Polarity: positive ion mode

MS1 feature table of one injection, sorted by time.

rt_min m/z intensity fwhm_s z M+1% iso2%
11.44 482.323 8.3e1 8 - - -
11.44 275.205 3.8e1 3 - - -
11.46 500.276 8.4e1 7 1 43 -
11.46 471.143 5.0e1 5 - - -
11.47 506.270 3.9e1 6 - - -
11.47 534.215 3.1e1 3 - - -
11.47 392.178 2.9e1 9 - - -
11.48 100.508 2.9e1 20 - - -
11.48 1005.503 2.5e1 5 - - -
11.48 115.964 2.3e1 9 - - -
11.48 559.169 5.3e1 9 - - -
11.48 1067.444 4.4e1 5 - - -
11.48 241.191 3.3e1 5 - - -
11.48 275.200 3.1e1 3 - - -
11.48 1004.534 3.1e1 7 1 74 -
11.48 1040.457 2.3e1 6 - - -
11.49 558.173 5.7e1 8 - - -
11.49 229.046 5.1e1 9 - - -
11.49 467.123 4.2e1 7 - - -
11.49 1033.487 3.4e1 3 - - -
11.49 1036.483 3.4e1 5 - - -
11.49 1064.442 2.8e1 6 - - -
11.49 211.034 2.2e1 5 - - -
11.50 259.206 8.7e1 8 - - -
11.50 955.573 8.1e1 4 1 73 -
11.50 1038.457 3.5e1 6 - - -
11.50 247.055 2.4e1 8 - - -
11.51 561.174 7.0e1 9 - - -
11.51 1065.432 4.5e1 6 - - -
11.51 563.177 4.3e1 7 - - -
11.51 540.756 3.8e1 6 2 55 -
11.51 534.206 3.3e1 2 - - -
11.51 1063.417 3.2e1 5 - - -
11.51 1035.464 2.8e1 8 - - -
11.51 1006.536 2.5e1 8 - - -
11.51 544.334 2.1e1 4 - - -
11.52 1026.592 7.7e1 6 - - -
11.52 337.269 6.0e1 5 - - -
11.52 241.196 3.7e1 9 - - -
11.52 461.290 3.4e1 5 - - -
11.52 526.271 2.8e1 4 - - -
11.52 533.208 2.6e1 7 - - -
11.53 1019.581 2.4e1 4 - - -
11.53 240.097 2.3e1 3 - - -
11.53 1073.505 2.3e1 5 - - -
11.54 1040.662 7.3e1 7 - - -
11.54 502.319 2.8e1 4 - - -
11.54 474.210 2.2e1 5 - - -
11.55 1027.599 5.0e1 5 - - -
11.55 1048.577 4.5e1 5 1 68 -
11.55 288.629 3.6e1 6 - - -
11.55 539.758 2.8e1 6 2 75 -
11.56 1077.517 4.1e1 6 1 80 73
11.56 1075.490 3.8e1 5 - - -
11.56 1042.546 2.5e1 4 - - -
11.57 619.248 4.3e1 7 - - -
11.57 633.191 3.0e1 3 - - -
11.57 549.290 2.8e1 5 - - -
11.57 570.238 2.6e1 6 - - -
11.57 289.129 2.3e1 3 - - -
11.58 412.208 9.2e1 8 - - -
11.58 546.787 4.6e1 3 2 97 -
11.58 287.628 4.2e1 7 2 34 -
11.58 572.246 3.0e1 8 - - -
11.58 1088.553 2.3e1 4 - - -
11.58 1030.586 2.1e1 5 - - -
11.59 545.779 6.3e1 4 - - -
11.59 574.249 2.3e1 3 - - -
11.60 568.237 7.1e1 6 - - -
11.60 1054.610 2.9e1 4 - - -
11.61 569.236 6.7e1 8 - - -
11.61 515.325 6.0e1 5 - - -
11.61 601.261 4.9e1 8 - - -
11.61 423.276 4.4e1 7 - - -
11.61 545.263 4.1e1 6 - - -
11.61 309.213 3.0e1 3 - - -
11.61 1149.526 2.8e1 4 - - -
11.61 573.239 2.8e1 5 - - -
11.61 602.247 2.2e1 4 - - -
11.62 243.212 5.4e1 8 - - -
11.62 405.260 3.5e1 8 - - -
11.62 1149.506 3.1e1 5 - - -
11.62 333.246 2.8e1 2 - - -
11.62 636.205 2.4e1 7 - - -
11.63 511.250 8.6e1 6 - - -
11.63 515.315 5.6e1 4 1 45 -
11.63 423.271 3.8e1 4 - - -
11.63 800.436 3.6e1 4 2 89 -
11.63 472.219 2.2e1 4 - - -
11.64 553.278 3.6e1 7 - - -
11.64 561.269 3.5e1 5 - - -
11.64 286.118 3.4e1 6 - - -
11.64 534.328 3.0e1 5 - - -
11.64 492.306 2.9e1 5 - - -
11.64 407.189 2.9e1 7 - - -
11.64 635.205 6.1e1 6 - - -
11.64 571.239 4.8e1 7 - - -
11.64 637.193 3.2e1 9 - - -
11.64 407.184 2.1e1 5 - - -
11.65 501.275 3.1e1 7 - - -
11.66 111.520 2.4e1 13 - - -
11.68 141.959 2.7e1 10 - - -
11.70 619.284 7.9e1 6 - - -
11.70 521.349 2.8e1 4 - - -
11.70 650.217 2.6e1 4 - - -
11.73 620.285 2.8e1 8 - - -
11.75 653.225 2.9e1 6 - - -
11.75 333.150 2.4e1 2 - - -
11.75 335.150 3.8e1 6 - - -
11.75 959.421 2.4e1 3 - - -
11.78 158.962 4.5e1 28 - - -
11.78 115.967 2.7e1 6 - - -
11.81 139.991 3.8e1 6 - - -
11.81 478.298 2.8e1 7 - - -
11.81 143.962 2.7e1 14 - - -
11.81 1102.560 2.1e1 5 1 107 -
11.82 494.320 3.6e1 4 - - -
11.82 909.493 3.1e1 8 1 71 -
11.83 454.290 9.9e1 7 1 22 -
11.85 113.964 4.2e1 29 - - -
11.85 141.960 3.5e1 5 - - -
11.86 545.377 4.8e1 6 - - -
11.87 112.517 2.2e1 9 - - -
11.88 115.964 2.5e1 4 - - -
11.88 143.956 2.3e1 4 - - -
11.91 110.018 3.1e1 58 - - -
11.92 507.269 9.5e1 8 - - -
11.92 529.254 6.5e1 9 - - -
11.93 455.217 7.6e1 10 1 37 -
11.93 471.245 7.5e1 8 - - -
11.93 489.150 3.0e1 8 - - -
11.93 465.262 2.8e1 6 - - -
11.94 865.466 3.2e1 4 - - -
11.94 486.154 2.2e1 5 - - -
11.95 939.498 2.8e1 4 1 76 -
11.95 243.214 2.1e1 5 - - -
11.96 253.050 4.1e1 6 - - -
11.96 186.954 2.2e1 4 - - -
11.97 415.219 5.6e1 5 1 33 -
11.98 904.513 2.1e1 5 1 54 -
11.99 703.388 2.3e1 3 - - -
12.01 909.467 3.6e1 4 - - -
12.02 545.381 6.5e1 8 - - -
12.02 909.489 3.9e1 6 - - -
12.02 484.391 2.2e1 5 - - -
12.03 143.961 3.0e1 24 - - -
12.04 677.368 5.6e1 7 - - -
12.05 277.217 3.5e1 6 - - -
12.05 115.965 2.9e1 22 - - -
12.05 184.986 2.8e1 14 - - -
12.06 484.380 2.5e1 5 1 36 -
12.06 366.322 2.3e1 6 - - -
12.07 401.287 7.7e1 7 - - -
12.07 357.265 6.9e1 4 - - -
12.07 445.313 4.6e1 7 - - -
12.07 182.971 2.5e1 7 - - -
12.07 424.366 2.3e1 5 - - -
12.07 678.379 2.3e1 8 - - -
12.08 158.966 3.8e1 7 - - -
12.08 380.335 3.4e1 6 - - -
12.08 703.390 3.0e1 3 - - -
12.08 379.300 2.4e1 7 - - -
12.08 679.401 2.1e1 11 - - -
12.09 141.964 3.3e1 6 - - -
12.09 112.518 2.2e1 13 - - -
12.10 424.359 2.4e1 6 - - -
12.11 111.520 3.3e1 21 - - -
12.13 140.992 2.2e1 6 - - -
12.14 436.287 6.2e1 6 - - -
12.14 480.315 4.7e1 2 - - -
12.15 436.281 7.3e1 6 - - -
12.15 476.275 4.9e1 7 - - -
12.15 161.097 2.4e1 5 - - -
12.17 262.145 3.9e1 6 - - -
12.17 297.146 2.7e1 4 - - -
12.17 141.959 2.7e1 5 - - -
12.18 478.325 2.9e1 3 - - -
12.18 276.631 2.3e1 6 - - -
12.20 619.278 4.1e1 8 - - -
12.20 598.275 3.9e1 7 - - -
12.20 525.298 2.8e1 4 - - -
12.21 597.301 6.0e1 8 - - -
12.21 478.317 2.2e1 3 - - -
12.22 297.143 3.3e1 2 - - -
12.22 595.257 2.6e1 4 - - -
12.23 158.965 3.6e1 3 - - -
12.23 111.521 3.1e1 6 - - -
12.24 337.268 3.6e1 3 - - -
12.28 544.340 5.0e1 5 - - -
12.28 240.100 3.4e1 10 - - -
12.28 261.224 2.7e1 9 - - -
12.29 455.214 3.1e1 8 1 32 -
12.29 113.015 2.1e1 17 - - -
12.30 415.230 4.5e1 7 - - -
12.31 158.961 3.6e1 8 - - -
12.33 184.985 3.0e1 12 - - -
12.34 158.964 3.7e1 9 - - -
12.35 115.962 2.4e1 4 - - -
12.36 336.262 3.1e1 4 - - -
12.37 143.962 2.9e1 7 - - -
